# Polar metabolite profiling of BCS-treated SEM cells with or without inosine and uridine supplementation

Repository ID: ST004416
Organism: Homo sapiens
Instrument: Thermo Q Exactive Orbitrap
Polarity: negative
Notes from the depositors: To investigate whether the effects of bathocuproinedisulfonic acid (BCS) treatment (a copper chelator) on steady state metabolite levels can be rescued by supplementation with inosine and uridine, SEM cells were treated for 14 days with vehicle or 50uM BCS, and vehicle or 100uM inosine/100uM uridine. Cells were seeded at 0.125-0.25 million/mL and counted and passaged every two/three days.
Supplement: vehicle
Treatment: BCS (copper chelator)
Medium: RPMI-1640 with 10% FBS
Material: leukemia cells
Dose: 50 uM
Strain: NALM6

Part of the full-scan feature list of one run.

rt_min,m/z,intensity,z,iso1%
2.98,106.737,5.2e5,-,-
2.98,302.967,3.4e5,-,-
2.98,307.112,3.3e5,-,-
3.00,152.973,9.7e5,-,-
3.00,261.958,9.4e5,-,-
3.02,114.970,1.6e6,-,-
3.02,152.985,1.1e6,-,-
3.02,128.037,8.4e5,-,-
3.02,117.021,6.3e5,-,-
3.02,231.955,5.6e5,-,-
3.02,200.998,5.6e5,-,-
3.04,721.159,9.3e5,-,-
3.04,707.143,8.8e5,-,-
3.04,855.890,4.8e5,-,-
3.06,123.058,8.8e5,-,-
3.06,411.964,7.2e5,-,-
3.06,141.956,6.3e5,-,-
3.08,128.965,1.5e6,-,-
3.08,152.986,1.4e6,-,-
3.08,109.989,5.2e5,-,-
3.10,395.007,1.6e6,-,-
3.10,245.971,1.1e6,-,-
3.10,150.987,9.1e5,-,-
3.10,155.964,5.2e5,-,-
3.12,813.926,8.6e5,-,-
3.12,95.014,7.7e5,-,-
3.14,89.024,6.3e5,-,-
3.14,201.997,5.7e5,-,-
3.16,319.970,1.4e6,-,-
3.16,138.981,1.2e6,-,-
3.16,108.977,6.2e5,-,-
3.17,273.969,1.2e6,-,-
3.17,218.104,9.9e5,-,-
3.17,198.015,6.5e5,-,-
3.19,818.972,1.6e6,-,-
3.19,108.004,8.0e5,-,-
3.21,416.947,1.6e6,-,-
3.23,200.985,9.6e5,-,-
3.25,185.961,1.1e6,-,-
3.27,230.947,1.4e6,-,-
3.27,155.990,1.1e6,-,-
3.27,78.906,8.5e5,-,-
3.29,126.987,1.3e6,-,-
3.31,241.974,1.4e6,-,-
3.31,167.989,1.4e6,-,-
3.31,218.104,1.2e6,-,-
3.38,215.988,1.3e6,-,-
3.40,202.014,1.6e6,-,-
3.46,233.987,1.5e6,-,-
3.48,177.003,9.9e5,-,-
3.52,178.988,1.5e6,-,-
3.52,194.012,1.4e6,-,-
3.52,147.016,1.3e6,-,-
3.54,202.014,1.6e6,-,-
3.54,84.975,9.0e5,-,-
3.63,139.031,1.6e6,-,-
3.63,138.944,1.5e6,-,-
3.63,208.974,1.4e6,-,-
3.65,198.015,1.6e6,-,-
3.67,167.989,1.6e6,-,-
3.67,151.979,1.4e6,-,-
3.67,286.972,1.3e6,-,-
3.69,170.993,1.6e6,-,-
3.75,194.012,1.3e6,-,-
3.83,175.977,1.5e6,-,-
3.84,177.003,1.4e6,-,-
3.84,156.003,1.1e6,-,-
3.86,215.988,1.6e6,-,-
3.86,109.984,1.2e6,-,-
3.88,201.997,1.4e6,-,-
3.92,813.924,1.6e6,-,-
3.94,148.995,1.6e6,-,-
3.94,88.218,1.3e6,-,-
3.98,76.748,1.2e6,-,-
4.07,156.002,1.5e6,-,-
4.11,159.986,1.3e6,-,-
4.29,275.012,1.4e6,-,-
4.30,201.997,1.4e6,-,-
4.30,155.989,1.4e6,-,-
4.32,258.024,1.7e6,-,-
4.36,138.944,1.5e6,-,-
4.40,88.218,1.2e6,-,-
4.42,109.985,1.3e6,-,-
4.44,310.977,1.6e6,-,-
4.44,197.738,1.5e6,-,-
4.57,175.976,1.3e6,-,-
4.59,76.748,1.4e6,-,-
4.63,88.218,1.7e6,-,-
4.65,151.995,1.4e6,-,-
4.73,243.985,1.4e6,-,-
4.73,126.987,9.8e5,-,-
4.76,228.951,1.5e6,-,-
4.78,226.019,1.6e6,-,-
4.78,186.958,1.2e6,-,-
4.78,410.960,1.1e6,-,-
4.78,202.014,1.0e6,-,-
4.80,366.971,1.4e6,-,-
4.80,311.168,1.2e6,-,-
4.80,199.992,9.1e5,-,-
4.80,283.264,7.4e5,-,-
4.82,153.990,1.6e6,-,-
4.82,325.185,1.4e6,-,-
4.82,152.986,1.4e6,-,-
4.82,101.025,1.2e6,-,-
4.82,394.875,8.2e5,-,-
4.84,152.985,1.6e6,-,-
4.84,292.965,9.2e5,-,-
4.86,126.969,1.0e6,-,-
4.90,175.983,1.7e6,-,-
4.90,255.233,1.4e6,-,-
4.90,272.002,8.4e5,-,-
4.92,428.933,1.5e6,-,-
4.94,262.983,1.4e6,-,-
4.94,154.997,1.2e6,-,-
4.94,245.972,1.1e6,-,-
4.96,294.993,8.2e5,-,-
4.98,88.107,1.4e6,-,-
5.00,138.003,1.5e6,-,-
5.00,198.015,5.4e5,-,-
5.01,261.990,9.8e5,-,-
5.01,395.045,8.2e5,-,-
5.01,148.045,7.6e5,-,-
5.03,790.865,1.4e6,-,-
5.03,707.144,7.8e5,-,-
5.05,203.083,1.1e6,-,-
5.07,395.183,1.3e6,-,-
5.09,153.990,1.1e6,-,-
5.09,310.977,7.4e5,-,-
5.09,200.984,6.4e5,-,-
5.11,394.915,1.5e6,-,-
5.11,90.028,7.8e5,-,-
5.11,242.177,5.6e5,-,-
5.13,257.955,1.1e6,-,-
5.13,201.997,5.7e5,-,-
5.13,372.958,5.6e5,-,-
5.19,152.986,1.6e6,-,-
5.19,272.002,7.2e5,-,-
5.19,138.970,7.0e5,-,-
5.21,395.990,1.2e6,-,-
5.21,307.000,9.8e5,-,-
5.21,178.993,7.2e5,-,-
5.21,199.991,5.9e5,-,-
5.23,241.974,6.9e5,-,-
5.23,141.986,6.5e5,-,-
5.23,286.971,5.6e5,-,-
5.24,257.939,8.8e5,-,-
5.24,305.978,6.5e5,-,-
5.24,273.969,6.5e5,-,-
5.26,140.992,8.1e5,-,-
5.26,159.031,7.3e5,-,-
5.26,364.991,5.5e5,-,-
5.28,814.920,9.4e5,-,-
5.28,153.990,9.3e5,-,-
5.28,178.988,5.0e5,-,-
5.32,277.944,1.6e6,-,-
5.32,122.026,4.8e5,-,-
5.34,306.967,1.2e6,-,-
5.34,245.972,1.1e6,-,-
5.34,198.015,1.0e6,-,-
5.34,822.913,9.0e5,-,-
5.34,138.982,8.8e5,-,-
5.34,259.963,5.9e5,-,-
5.36,758.969,1.5e6,-,-
5.36,395.052,7.1e5,-,-
5.38,262.983,1.0e6,-,-
5.38,98.993,5.1e5,-,-
5.38,197.738,4.3e5,-,-
5.40,175.026,7.3e5,-,-
5.40,76.748,3.6e5,-,-
5.42,261.989,7.1e5,-,-
5.42,126.987,4.8e5,-,-
5.44,790.865,1.2e6,-,-
5.46,226.009,1.3e6,-,-
5.46,377.053,8.7e5,-,-
5.50,141.021,9.2e5,-,-
5.50,269.039,3.5e5,-,-
5.53,395.183,1.0e6,-,-
5.53,258.096,7.0e5,-,-
5.53,155.977,5.1e5,-,-
5.57,234.034,7.0e5,-,-
5.57,426.953,6.4e5,-,-
5.57,178.993,6.2e5,-,-
5.59,395.045,7.1e5,-,-
5.59,372.958,6.6e5,-,-
5.59,378.970,5.9e5,-,-
5.59,233.977,5.8e5,-,-
5.59,82.996,4.8e5,-,-
5.59,259.998,3.9e5,-,-
5.59,263.041,3.7e5,-,-
5.61,106.997,9.6e5,-,-
5.61,391.245,4.9e5,-,-
5.61,197.738,3.5e5,-,-
5.63,394.915,1.3e6,-,-
5.63,152.986,1.3e6,-,-
5.63,395.941,1.0e6,-,-
5.65,71.014,1.3e6,-,-
5.65,392.036,1.2e6,-,-
5.65,257.874,9.3e5,-,-
5.65,288.041,5.5e5,-,-
5.67,153.990,9.4e5,-,-
5.67,87.009,9.0e5,-,-
5.67,192.024,4.7e5,-,-
5.69,226.997,7.7e5,-,-
5.69,75.009,3.8e5,-,-
5.69,272.002,3.5e5,-,-
5.71,83.014,1.3e6,-,-
5.71,106.997,9.1e5,-,-
5.73,395.053,5.9e5,-,-
5.73,383.047,5.2e5,-,-
5.73,364.052,3.3e5,-,-
5.73,122.026,3.2e5,-,-
5.75,641.945,6.6e5,-,-
5.75,410.046,6.0e5,-,-
5.75,112.005,3.6e5,-,-
5.76,347.026,1.1e6,-,-
5.76,208.986,5.6e5,-,-
5.76,219.015,3.9e5,-,-
5.76,163.026,3.2e5,-,-
5.78,399.960,3.0e5,-,-
5.78,130.016,2.7e5,-,-
5.80,395.030,6.8e5,-,-
5.80,407.028,5.0e5,-,-
5.80,154.997,4.6e5,-,-
5.80,113.993,3.6e5,-,-
5.80,117.021,3.6e5,-,-
5.82,277.944,9.6e5,-,-
5.82,200.014,4.0e5,-,-
5.84,814.922,1.0e6,-,-
5.84,395.989,9.8e5,-,-
5.84,363.997,5.3e5,-,-
5.84,822.913,5.2e5,-,-
5.84,98.994,4.3e5,-,-
5.84,137.106,3.3e5,-,-
5.86,394.877,6.4e5,-,-
5.86,306.962,5.5e5,-,-
5.86,243.990,4.1e5,-,-
5.86,76.748,2.4e5,-,-
5.90,735.175,4.0e5,-,-
5.90,214.988,3.9e5,-,-
5.90,121.001,3.7e5,-,-
5.90,234.985,3.5e5,-,-
5.92,154.016,1.6e6,-,-
5.92,395.180,1.5e6,-,-
5.92,834.904,6.3e5,-,-
5.92,790.881,5.7e5,-,-
5.94,116.073,1.5e6,-,-
5.94,123.010,4.4e5,-,-
5.94,596.978,3.2e5,-,-
5.96,428.932,1.5e6,-,-
5.96,126.969,3.1e5,-,-
5.98,154.964,1.1e6,-,-
6.00,122.087,5.7e5,-,-
6.01,120.071,4.9e5,-,-
6.01,121.031,3.4e5,-,-
6.05,394.884,8.6e5,-,-
6.05,395.037,5.1e5,-,-
6.05,115.061,4.4e5,-,-
6.05,310.977,3.0e5,-,-
6.07,146.047,1.5e6,-,-
6.07,159.012,1.3e6,-,-
6.07,172.027,1.2e6,-,-
6.07,142.016,7.1e5,-,-
6.07,520.963,6.7e5,-,-
6.07,333.047,6.7e5,-,-
6.07,291.036,5.7e5,-,-
6.07,307.000,4.9e5,-,-
6.07,169.009,4.5e5,-,-
6.07,390.049,3.7e5,-,-
6.07,90.028,2.7e5,-,-
6.09,395.181,1.5e6,-,-
6.09,187.099,1.2e6,-,-
6.09,523.074,9.0e5,-,-
6.09,382.966,8.8e5,-,-
6.09,274.025,8.1e5,-,-
6.09,307.004,7.0e5,-,-
6.09,113.037,6.1e5,-,-
6.09,490.953,4.8e5,-,-
6.09,319.048,4.8e5,-,-
6.09,133.016,4.4e5,-,-
6.09,293.032,4.1e5,-,-
6.09,407.064,3.0e5,-,-
6.11,373.022,8.7e5,-,-
6.11,154.997,3.9e5,-,-
6.11,232.986,3.8e5,-,-
6.11,141.020,3.6e5,-,-
6.13,119.036,1.0e6,-,-
6.13,207.052,9.3e5,-,-
6.13,593.982,8.9e5,-,-
6.13,231.051,8.5e5,-,-
6.13,201.982,6.2e5,-,-
6.15,124.995,1.1e6,-,-
6.15,274.000,9.4e5,-,-
6.15,287.041,8.4e5,-,-
6.15,294.993,6.4e5,-,-
6.15,108.004,5.7e5,-,-
6.15,232.994,5.0e5,-,-
6.15,352.981,4.1e5,-,-
6.15,233.977,3.5e5,-,-
6.17,257.963,9.5e5,-,-
6.17,175.487,6.5e5,-,-
6.17,353.974,4.9e5,-,-
6.17,518.964,4.2e5,-,-
6.17,322.980,2.9e5,-,-
6.17,234.970,2.8e5,-,-
6.19,157.027,9.8e5,-,-
6.19,106.997,9.7e5,-,-
6.19,305.051,6.7e5,-,-
6.19,177.980,4.3e5,-,-
6.19,122.026,4.2e5,-,-
6.21,423.058,1.6e6,-,-
6.21,325.184,1.6e6,-,-
6.21,115.005,1.4e6,-,-
6.21,277.996,1.3e6,-,-
6.21,171.989,1.2e6,-,-
6.21,395.022,9.7e5,-,-
6.21,152.986,9.5e5,-,-
6.21,111.996,5.8e5,-,-
6.21,94.996,5.5e5,-,-
6.21,503.049,5.5e5,-,-
6.21,212.984,4.8e5,-,-
6.21,134.008,4.2e5,-,-
6.21,293.051,3.8e5,-,-
6.21,205.975,3.8e5,-,-
6.21,169.015,3.4e5,-,-
6.21,234.985,3.4e5,-,-
6.21,174.003,3.2e5,-,-
6.21,212.018,3.1e5,-,-
6.21,151.995,3.0e5,-,-
6.21,228.008,2.9e5,-,-
6.21,156.997,2.6e5,-,-
6.23,406.992,1.5e6,-,-
6.23,265.056,1.2e6,-,-
6.23,322.003,6.7e5,-,-
6.23,197.978,5.9e5,-,-
6.23,139.987,5.9e5,-,-
6.23,214.987,5.5e5,-,-
6.23,152.994,5.3e5,-,-
6.23,245.972,4.5e5,-,-
6.23,259.970,4.3e5,-,-
6.23,225.997,4.1e5,-,-
6.23,139.024,3.9e5,-,-
6.23,297.153,3.4e5,-,-
6.26,588.990,8.7e5,1,30
6.26,425.003,6.5e5,-,-
6.26,289.038,4.6e5,-,-
6.26,110.026,4.5e5,-,-
6.26,258.095,4.4e5,-,-
6.26,168.047,3.0e5,-,-
6.26,107.024,1.5e5,-,-
6.28,130.024,1.5e6,-,-
6.28,88.004,8.2e5,-,-
6.28,228.997,5.3e5,-,-
6.28,200.998,3.7e5,-,-
6.28,379.978,3.4e5,-,-
6.28,189.993,3.1e5,-,-
6.28,465.070,3.1e5,-,-
6.28,322.989,2.7e5,-,-
6.28,100.012,2.2e5,-,-
6.30,275.997,4.8e5,-,-
6.30,297.046,2.7e5,-,-
6.30,260.054,2.6e5,-,-
6.32,259.046,1.5e6,-,-
6.32,218.036,1.1e6,-,-
6.32,106.997,4.6e5,-,-
6.32,297.883,2.4e5,-,-
6.32,125.026,2.2e5,-,-
6.32,86.033,1.7e5,-,-
6.34,139.991,1.6e6,-,-
6.34,87.009,1.3e6,-,-
6.34,121.031,3.4e5,-,-
6.34,378.970,3.1e5,-,-
6.34,151.062,3.0e5,-,-
6.34,322.047,2.5e5,-,-
6.34,184.980,2.4e5,-,-
6.34,173.027,2.1e5,-,-
6.34,198.004,1.5e5,-,-
6.34,345.000,1.5e5,-,-
6.36,422.996,3.0e5,-,-
6.38,293.176,4.1e5,-,-
6.38,487.094,2.4e5,-,-
6.38,152.982,2.3e5,-,-
6.38,398.058,2.3e5,-,-
6.38,319.987,2.2e5,-,-
6.40,320.043,1.2e6,-,-
6.40,593.118,2.6e5,-,-
6.40,291.974,2.0e5,-,-
6.40,144.032,1.7e5,-,-
6.40,74.025,1.4e5,-,-
6.40,248.046,1.2e5,-,-
6.42,233.048,2.8e5,-,-
6.42,225.041,1.9e5,-,-
6.42,428.932,1.5e5,-,-
6.42,118.006,1.1e5,-,-
6.44,87.009,1.5e6,-,-
6.44,405.048,1.1e6,-,-
6.44,277.943,1.1e6,-,-
6.44,523.074,9.7e5,-,-
6.44,138.003,9.3e5,-,-
6.44,323.043,8.5e5,-,-
6.44,408.059,6.5e5,-,-
